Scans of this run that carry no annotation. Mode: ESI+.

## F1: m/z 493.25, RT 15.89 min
86.0972   2.6,
92.0989   2.9,
95.0863   2.5,
104.1072   59.1,
121.1020   2.7,
170.0585   2.6,
176.9927   8.9,
183.0633   2.5,
184.0732   100.0,
195.0029   80.4,
196.0071   2.7,
299.2575   27.9,
300.2621   6.1,
309.2425   3.1,
325.2721   11.7,
351.2901   3.2,
363.1717   8.8,
364.1779   2.6,
401.2068   3.1,
407.2734   2.4,
419.2369   3.4,
476.3119   13.8,
493.2525   29.3

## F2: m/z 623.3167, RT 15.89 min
92.0996   4.9,
120.9946   3.7,
176.9924   4.8,
203.0517   5.0,
265.0081   8.8,
283.0184   100.0,
340.6841   4.6,
341.3034   42.0,
342.3087   6.8,
443.2533   22.7,
444.2590   4.7,
563.2258   8.1,
623.3205   22.9

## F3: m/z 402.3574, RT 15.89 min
57.0707   18.7,
67.0551   3.5,
69.0706   23.0,
71.0863   17.9,
80.9481   6.3,
83.0860   39.2,
85.1019   7.4,
95.0857   3.8,
97.1015   63.0,
104.0709   71.8,
105.0180   3.7,
111.1171   28.7,
125.1327   5.5,
130.0861   4.2,
132.0653   13.9,
148.0965   32.6,
149.1312   3.5,
161.1333   3.5,
255.2672   18.0,
283.2627   6.3,
298.3093   6.2,
310.3097   15.6,
327.6893   3.9,
370.3317   26.7,
371.3328   7.0,
384.3479   66.3,
385.2716   4.3,
385.3506   17.4,
402.3572   100.0

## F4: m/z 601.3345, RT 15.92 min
57.0706   2.9,
71.0862   4.4,
81.0704   3.2,
95.0861   5.6,
97.1013   4.0,
98.9847   3.6,
109.1013   4.1,
111.1171   2.9,
123.1167   2.6,
155.0103   13.5,
173.0206   3.0,
261.0365   3.1,
341.3044   100.0,
342.3078   22.7,
411.3094   2.5

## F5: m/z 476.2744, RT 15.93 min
89.0603   2.9,
120.9662   6.9,
195.0031   4.8,
307.1084   2.3,
313.2728   11.7,
314.2777   2.5,
363.1721   5.4,
415.2213   15.8,
416.2265   2.7,
419.2531   32.5,
420.2552   6.3,
433.2315   100.0,
434.2356   17.5,
476.2699   4.9

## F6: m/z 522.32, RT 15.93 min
104.1072   34.1,
184.0731   49.9,
185.0762   6.5,
401.2432   6.4,
419.2527   100.0,
420.2559   21.4,
503.3282   2.9

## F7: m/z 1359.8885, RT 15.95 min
140.9087   2.2,
263.2069   1.8,
691.4431   14.2,
692.4447   2.8,
942.8351   2.1,
1359.8870   100.0

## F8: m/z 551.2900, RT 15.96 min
86.0969   4.6,
104.1073   42.9,
105.1105   2.2,
184.0731   100.0,
185.0765   6.9,
532.3739   7.4,
533.2792   22.4,
533.3760   2.9,
534.2818   9.3,
551.2893   12.2

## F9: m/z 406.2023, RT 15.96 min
71.0859   2.0,
195.0915   4.3,
212.1179   100.0,
213.1214   11.6,
265.1951   2.6,
313.1442   8.7,
314.1453   2.3,
406.2020   21.8

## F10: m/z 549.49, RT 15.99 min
86.0969   3.3,
95.0859   2.1,
104.1073   40.3,
184.0730   100.0,
365.3061   2.6,
447.2470   4.8,
532.3748   9.4,
533.2792   2.4,
549.4865   5.7

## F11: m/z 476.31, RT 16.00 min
363.1716   3.4,
415.2216   6.6,
419.2525   100.0,
420.2561   22.8,
433.2317   37.4,
434.2349   7.5

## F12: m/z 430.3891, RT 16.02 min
73.0291   2.6,
85.0289   5.3,
311.2939   100.0,
312.2971   22.6,
430.3879   22.7

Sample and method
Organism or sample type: Theonella swinhoei
MS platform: Q Exactive
Preparation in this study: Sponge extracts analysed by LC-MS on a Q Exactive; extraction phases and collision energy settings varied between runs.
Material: sponge tissue
Title: Theonella swinhoei (white chemotype)
